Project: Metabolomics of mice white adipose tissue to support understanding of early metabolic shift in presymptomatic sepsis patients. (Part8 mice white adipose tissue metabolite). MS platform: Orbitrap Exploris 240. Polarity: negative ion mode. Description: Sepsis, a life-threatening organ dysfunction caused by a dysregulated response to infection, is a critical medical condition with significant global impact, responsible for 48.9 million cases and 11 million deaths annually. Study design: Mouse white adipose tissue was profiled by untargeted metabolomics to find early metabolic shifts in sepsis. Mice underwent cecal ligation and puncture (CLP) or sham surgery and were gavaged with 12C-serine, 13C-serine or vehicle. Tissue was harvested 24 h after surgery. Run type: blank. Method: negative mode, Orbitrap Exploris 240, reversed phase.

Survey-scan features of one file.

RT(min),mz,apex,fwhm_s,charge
5.55,315.049,1.6e5,5,-
5.55,298.984,1.5e5,5,-
5.55,557.155,1.5e5,3,-
5.56,160.842,5.2e5,5,-
5.56,126.881,3.4e5,7,-
5.56,128.878,2.3e5,5,-
5.56,239.903,2.0e5,92,-
5.57,178.978,8.4e5,68,1
5.57,162.839,5.6e5,5,-
5.57,164.836,1.6e5,5,-
5.57,168.836,1.2e5,4,-
5.61,135.902,1.7e6,13,-
5.61,207.931,3.3e5,36,-
5.61,197.902,2.8e5,37,-
5.61,511.793,1.3e5,35,-
5.65,215.869,1.7e6,101,1
5.65,125.873,1.5e6,11,-
5.65,205.840,6.3e5,84,-
5.65,227.894,6.2e5,103,1
5.65,207.837,6.1e5,84,-
5.65,100.934,3.1e5,6,-
5.65,209.834,2.1e5,79,-
5.65,187.873,1.3e5,79,-
5.66,127.870,9.7e5,13,1
5.68,68.996,5.8e5,5,-
5.73,225.897,1.9e6,103,1
5.73,217.866,1.1e6,102,-
5.73,68.996,5.6e5,5,-
5.73,219.863,1.9e5,94,-
5.75,161.850,2.6e5,84,-
5.75,163.847,2.4e5,82,-
5.81,221.842,1.7e5,84,-
5.82,219.845,2.7e5,82,-
5.93,68.996,6.5e5,9,-
5.97,102.949,3.4e5,11,-
6.00,68.996,6.6e5,4,-
6.05,229.874,2.9e5,93,-
6.08,68.996,6.6e5,5,-
6.14,102.949,3.3e5,4,-
6.17,187.861,2.0e5,90,-
6.22,68.996,7.5e5,12,-
6.22,170.833,1.6e5,83,-
6.29,102.949,3.5e5,18,-
6.30,301.914,5.6e5,4,-
6.30,311.943,4.7e5,4,1
6.30,291.885,2.3e5,4,-
6.30,303.912,2.2e5,4,-
6.30,293.883,2.2e5,6,-
6.39,68.996,7.8e5,9,-
6.43,129.936,3.0e5,17,-
6.44,125.873,1.6e6,45,-
6.44,100.934,5.5e5,4,-
6.50,189.858,1.2e5,103,-
6.52,172.868,2.3e5,96,-
6.53,132.868,3.0e5,52,-
6.53,153.900,1.3e5,91,-
6.54,155.874,3.3e5,109,-
6.59,170.871,3.4e5,103,-
6.59,157.872,2.0e5,108,-
6.61,129.936,2.3e5,11,-
6.65,100.934,5.5e5,8,-
6.66,68.996,8.3e5,15,-
6.67,233.861,1.3e5,75,-
6.73,68.996,8.3e5,4,-
6.76,228.846,1.4e5,59,-
6.77,125.873,1.5e6,46,-
6.77,127.870,9.8e5,65,-
6.77,238.875,2.2e5,103,-
6.77,148.879,2.2e5,78,-
6.77,203.886,1.9e5,76,-
6.77,129.867,1.7e5,98,-
6.77,279.905,1.3e5,80,-
6.78,157.899,1.3e5,81,-
6.82,68.996,8.9e5,3,-
6.84,186.113,3.6e5,3,-
6.86,301.914,1.6e5,3,-
6.86,347.919,1.4e5,3,-
6.91,289.141,1.2e5,3,-
6.94,68.996,9.6e5,5,-
6.94,201.889,2.9e5,79,-
6.94,119.908,1.5e5,30,-
6.98,68.996,1.0e6,3,-
7.02,173.082,2.7e5,3,-
7.03,244.985,2.2e5,4,-
7.07,248.887,1.3e5,96,-
7.09,100.934,7.4e5,13,-
7.11,185.845,1.8e5,62,-
7.12,183.848,2.9e5,61,-
7.13,224.895,2.5e5,59,-
7.16,243.890,2.0e5,56,-
7.17,68.996,1.1e6,13,-
7.18,239.093,1.4e5,3,-
7.24,298.943,1.1e6,3,-
7.24,138.020,8.2e5,3,1
7.25,183.005,1.3e5,3,-
7.26,291.903,1.8e5,3,-
7.27,309.963,1.6e6,3,1
7.27,299.935,1.3e6,3,1
7.27,289.906,2.6e5,3,-
7.27,322.941,2.0e5,3,-
7.27,281.010,1.4e5,3,-
7.28,187.098,1.9e6,3,1
7.28,329.927,8.9e5,3,1
7.28,482.055,2.6e5,2,-
7.28,352.933,2.1e5,3,-
7.29,339.956,1.5e6,3,1
7.29,223.028,7.5e5,3,-
7.29,241.039,2.7e5,3,-
7.33,171.103,5.3e5,3,1
7.33,348.051,1.9e5,3,-
7.33,338.023,1.8e5,3,-
7.37,214.145,1.6e5,3,-
7.38,412.207,1.5e6,3,1
7.38,361.209,9.2e5,3,1
7.38,344.219,6.8e5,3,1
7.38,298.214,4.4e5,3,-
7.38,334.190,4.2e5,3,-
7.38,253.192,2.4e5,3,-
7.39,236.096,2.4e5,3,-
7.40,223.028,1.4e6,3,-
7.40,385.961,1.1e6,3,1
7.40,241.039,4.0e5,3,-
7.40,375.933,3.7e5,3,1
7.40,224.027,2.1e5,3,-
7.40,225.025,1.6e5,3,-
7.40,357.966,1.3e5,3,-
7.41,100.934,1.0e6,12,-
7.41,287.198,1.8e5,3,-
7.44,68.996,1.4e6,19,-
7.44,309.101,2.8e5,3,-
7.46,299.027,1.7e5,5,1
7.49,165.979,1.7e5,3,-
7.50,201.113,3.1e5,3,-
7.56,228.161,2.4e5,3,-
7.59,68.996,1.4e6,7,-
7.59,250.976,3.1e5,3,-
7.59,134.987,1.6e5,3,-
7.61,100.934,1.8e6,21,-
7.63,309.101,2.7e5,3,1
7.65,399.977,1.3e5,12,1
7.68,215.129,2.9e5,3,-
7.68,299.198,2.4e5,3,-
7.68,431.229,1.6e5,3,-
7.69,100.934,7.1e5,5,-
7.72,242.176,1.7e6,3,1
7.72,387.099,1.9e5,3,-
7.72,199.134,1.3e5,3,-
7.73,413.975,2.4e6,3,1
7.73,297.047,1.1e6,3,-
7.73,403.946,7.1e5,3,1
7.73,298.047,2.0e5,3,-
7.73,411.980,1.5e5,3,-
7.73,299.044,1.5e5,3,-
7.73,429.051,1.5e5,3,-
7.73,426.952,1.4e5,3,-
7.73,315.058,1.2e5,3,-
7.74,68.996,1.5e6,8,-
7.74,281.027,1.3e5,3,-
7.79,459.981,3.7e5,3,-
7.79,449.952,1.5e5,3,-
7.82,447.980,1.3e5,3,-
7.82,484.915,1.3e5,3,-
7.83,383.982,9.0e6,3,1
7.83,373.953,3.8e6,3,1
7.83,396.960,8.9e5,3,1
7.83,381.987,5.9e5,3,1
7.83,451.970,3.6e5,3,-
7.83,363.925,2.6e5,3,-
7.83,371.958,2.6e5,3,-
7.83,355.029,2.5e5,3,-
7.83,427.989,2.1e5,3,-
7.83,370.003,1.8e5,3,-
7.83,365.921,1.8e5,3,-
7.83,400.972,1.3e5,3,-
7.91,459.980,1.5e5,3,-
7.96,438.098,2.1e5,3,-
7.97,293.176,5.9e5,3,1
7.97,428.070,2.7e5,3,-
8.01,207.139,9.9e5,3,1
8.02,100.934,2.7e6,3,-
8.02,129.936,1.1e6,72,-
8.02,144.923,8.7e5,9,-
8.02,173.926,5.2e5,20,-
8.02,85.947,3.7e5,5,-
8.02,119.908,2.8e5,3,-
8.02,142.914,2.8e5,4,-
8.02,239.129,2.4e5,3,-
8.02,186.904,1.8e5,3,-
8.02,99.926,1.7e5,3,-
8.02,212.911,1.4e5,3,-
8.02,163.847,1.4e5,57,-
8.02,200.859,1.3e5,3,-
8.02,134.895,1.3e5,3,-
8.03,473.996,3.0e5,7,1
8.03,331.249,2.7e5,3,-
8.04,68.996,1.3e6,7,-
8.04,618.764,2.1e5,82,-
8.04,463.967,1.4e5,8,-
8.04,474.835,1.4e5,80,-
8.05,429.988,3.4e5,3,-
8.05,419.959,2.7e5,3,-
8.05,243.160,1.4e5,3,-
8.05,421.956,1.3e5,3,-
8.08,100.934,8.7e5,3,-
8.08,180.900,4.9e5,195,-
8.10,68.996,1.2e6,13,-
8.11,390.044,3.5e5,3,-
8.11,380.015,2.9e5,3,-
8.11,344.038,1.4e5,3,-
8.12,346.054,2.6e5,5,1
8.12,336.025,2.5e5,3,-
8.12,334.010,1.6e5,3,-
8.12,227.165,1.3e5,3,-
8.14,411.306,1.8e5,3,1
8.15,608.809,1.3e5,81,-
8.18,100.934,1.7e6,7,-
8.21,394.889,4.8e5,100,-
8.21,326.903,4.0e5,102,-
8.24,258.916,3.8e5,111,-
8.24,194.082,3.2e5,3,-
8.24,159.916,1.4e5,61,-
8.24,456.861,1.4e5,67,-
8.26,203.886,2.6e5,63,-
8.26,161.850,1.3e5,55,-
8.28,458.001,3.7e6,3,1
8.28,447.972,1.4e6,3,1
8.28,470.979,3.1e5,3,1
8.28,193.877,2.7e5,66,-
8.28,456.006,2.1e5,3,1
8.28,525.988,1.7e5,3,-
8.29,100.934,8.8e5,3,-
8.29,338.859,2.7e5,112,-
8.36,100.934,9.2e5,5,-
8.36,158.908,2.0e5,57,-
8.36,388.874,1.4e5,63,-
8.36,159.897,1.3e5,57,-
8.38,68.996,1.2e6,8,-
8.38,472.834,5.3e5,92,-
8.38,234.924,4.6e5,57,-
8.38,243.890,1.9e5,66,-
8.39,123.902,2.1e5,57,-
8.40,242.944,1.7e5,79,-
8.41,343.260,2.8e5,3,1
8.41,226.892,1.7e5,57,-
8.42,100.934,1.4e6,3,-
8.42,224.896,5.0e5,62,-
8.44,328.213,1.6e5,3,-
8.46,203.906,2.9e5,70,-
8.48,239.067,3.7e5,3,-
8.48,91.912,1.3e5,57,-
8.49,320.886,2.9e5,71,-
8.52,265.148,3.8e6,3,1
8.52,135.902,2.4e6,64,1
8.52,225.897,2.2e6,64,1
8.52,100.934,1.6e6,6,-
8.52,125.873,1.4e6,51,-
8.52,215.869,1.4e6,57,-
8.52,211.918,1.4e6,63,1
8.52,217.866,9.1e5,62,-
8.52,127.870,9.1e5,61,-
8.52,207.837,2.9e5,59,-
8.52,205.840,2.7e5,57,-
8.52,169.925,2.3e5,57,-
8.52,289.934,2.2e5,57,-
8.52,157.899,2.1e5,62,-
8.52,333.135,1.7e5,4,-
8.52,517.968,1.4e5,3,-
8.52,303.913,1.4e5,59,-
8.52,401.123,1.3e5,3,-
8.52,350.125,1.3e5,3,-
8.52,238.937,1.2e5,53,-
8.53,235.926,2.4e6,72,1
8.53,145.931,2.3e6,70,-
8.53,221.947,1.6e6,70,-
8.53,129.867,1.5e5,60,-
8.55,206.973,1.1e6,57,-
8.55,336.859,9.5e5,72,-
8.55,192.993,3.8e5,61,-
8.55,253.919,1.7e5,70,-
8.55,143.935,1.5e5,59,-
8.56,307.856,2.5e5,71,-
8.56,404.846,1.6e5,71,-
8.57,326.830,3.3e5,71,-
8.57,240.872,1.3e5,57,-
8.57,304.908,1.3e5,74,-
8.58,297.153,2.1e6,9,1
8.58,207.919,1.9e5,77,-
8.58,365.140,1.4e5,9,-
8.60,125.873,1.4e6,11,-
8.60,213.915,4.5e5,57,-
8.60,201.889,4.4e5,57,-
8.60,148.879,3.8e5,61,-
8.60,238.875,3.2e5,62,-
8.60,228.846,1.8e5,54,-
8.60,150.877,1.4e5,62,-
8.62,149.887,1.8e5,71,-
8.63,227.894,6.7e5,65,-
8.63,180.973,4.3e5,166,-
8.66,177.957,7.4e5,72,-
8.69,100.934,1.7e6,12,-
8.69,167.928,6.9e5,57,-
8.69,101.941,3.1e5,72,-
8.69,279.905,2.3e5,55,-
8.69,313.239,2.2e5,3,-
8.69,252.916,1.9e5,30,-
8.70,137.899,7.6e5,57,-
8.70,248.904,3.1e5,58,-
8.70,219.863,1.7e5,57,-
8.71,540.822,2.3e5,92,-
8.71,349.836,1.8e5,61,-
8.71,133.907,1.5e5,56,-
8.73,176.909,1.5e5,57,-
8.73,534.805,1.4e5,45,-
8.74,476.776,1.9e5,127,-
8.76,68.996,1.8e6,3,-
8.78,100.934,9.8e5,6,-
8.79,102.949,4.6e5,243,-
8.79,559.176,1.9e5,6,-
8.80,557.234,1.3e6,5,1
8.80,625.223,6.3e5,5,1
8.80,536.171,5.7e5,6,-
8.80,657.161,4.6e5,5,-
8.80,547.205,3.8e5,6,-
8.80,693.211,2.9e5,6,-
8.80,725.148,2.1e5,6,3
8.80,609.251,2.0e5,5,-
8.80,565.239,1.8e5,5,-
8.80,624.216,1.7e5,6,-
8.80,469.264,1.6e5,5,-
8.80,555.196,1.5e5,5,-
8.80,647.205,1.5e5,5,-
8.80,118.993,1.3e5,5,-
8.80,390.907,1.3e5,7,-
8.80,659.163,1.2e5,5,-
8.80,554.197,1.2e5,5,-
8.81,411.305,5.0e7,3,1
8.81,457.311,4.3e7,3,1
8.81,823.618,1.3e7,3,1
8.81,525.299,4.5e6,4,1
8.81,474.301,4.3e6,3,1
8.81,447.282,4.2e6,3,1
8.81,845.600,3.2e6,3,1
8.81,479.293,2.8e6,5,1
8.81,202.079,1.9e6,4,1
8.81,511.230,1.5e6,5,1
8.81,470.288,1.1e6,3,1
8.81,876.530,1.1e6,4,1
8.81,859.595,9.2e5,3,1
8.81,547.281,6.9e5,5,1
8.81,913.512,5.9e5,3,1
8.81,540.234,5.9e5,5,1
8.81,130.944,5.7e5,5,-
8.81,91.514,5.1e5,3,-
8.81,421.227,4.3e5,5,1
8.81,537.176,4.3e5,5,-
8.81,456.304,4.1e5,3,-
8.81,543.257,4.0e5,3,-
8.81,523.289,3.4e5,3,-
8.81,541.264,3.3e5,5,1
8.81,913.585,3.1e5,4,1
8.81,496.284,3.0e5,3,1
8.81,539.174,2.9e5,3,-
8.81,709.467,2.7e5,3,-
8.81,265.148,2.6e5,4,-
8.81,110.976,2.5e5,4,-
8.81,501.201,2.3e5,5,-
8.81,598.239,2.2e5,3,1
8.81,494.228,2.2e5,3,-
8.81,136.863,1.9e5,5,-
8.81,620.223,1.8e5,5,1
8.81,560.183,1.5e5,5,-
8.81,945.523,1.4e5,3,-
8.81,677.461,1.3e5,3,-
8.81,509.235,1.3e5,3,-
8.81,495.266,1.2e5,4,-
8.81,518.310,1.2e5,3,-
8.81,203.087,1.2e5,5,-
8.82,723.482,1.4e6,3,1
8.82,552.234,7.2e5,5,1
8.82,923.543,6.5e5,3,1
8.82,912.507,5.6e5,4,-
8.82,410.299,4.3e5,3,-
8.82,579.218,4.0e5,5,1
8.82,737.498,2.5e5,3,1
8.82,188.942,2.3e5,7,-
8.82,376.891,1.8e5,6,-
8.82,255.929,1.4e5,8,-
8.82,833.539,1.3e5,3,-
8.82,143.952,1.3e5,8,-
8.82,715.201,1.2e5,5,1
8.82,551.198,1.2e5,5,-
8.83,311.169,1.9e6,5,1
8.83,538.166,3.9e5,6,-
8.83,403.953,1.9e5,7,1
8.83,703.166,1.8e5,5,-
8.83,615.268,1.7e5,6,1
8.83,439.300,1.7e5,3,-
8.83,527.275,1.6e5,5,-
8.83,658.163,1.5e5,5,-
8.83,455.188,1.3e5,5,-
